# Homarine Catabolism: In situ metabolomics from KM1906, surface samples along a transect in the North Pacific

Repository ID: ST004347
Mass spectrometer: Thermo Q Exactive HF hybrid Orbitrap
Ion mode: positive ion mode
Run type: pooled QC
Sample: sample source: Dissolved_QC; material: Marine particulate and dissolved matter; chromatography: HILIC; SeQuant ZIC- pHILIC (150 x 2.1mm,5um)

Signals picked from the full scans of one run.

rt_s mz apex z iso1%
1125 107.061 2.2e4 - -
1125 86.097 2.0e4 - -
1125 144.081 1.9e4 - -
1125 261.144 1.7e4 - -
1125 334.090 1.7e4 - -
1125 213.078 1.5e4 - -
1126 398.913 2.0e4 - -
1126 229.199 1.7e4 - -
1126 249.185 1.6e4 - -
1126 82.053 1.5e4 - -
1126 84.045 1.5e4 - -
1126 311.945 1.5e4 - -
1127 294.973 2.2e4 - -
1127 170.118 1.6e4 - -
1127 108.045 1.6e4 - -
1127 122.060 1.6e4 - -
1127 274.937 1.5e4 - -
1128 101.035 2.0e4 - -
1128 381.881 1.5e4 - -
1129 142.939 3.0e4 - -
1130 346.983 2.1e4 - -
1130 148.112 2.0e4 - -
1130 333.056 1.9e4 - -
1130 172.116 1.8e4 - -
1132 323.910 1.8e4 - -
1132 124.042 2.4e4 - -
1132 105.070 1.6e4 - -
1133 178.986 2.9e4 - -
1133 109.077 1.8e4 - -
1133 107.967 1.7e4 - -
1133 316.955 1.7e4 - -
1134 395.920 3.6e4 - -
1134 227.545 1.7e4 - -
1134 122.060 1.5e4 - -
1135 266.915 1.8e4 - -
1135 314.147 1.7e4 - -
1135 340.883 1.6e4 - -
1135 384.403 1.6e4 - -
1136 480.858 1.7e4 - -
1136 353.906 1.5e4 - -
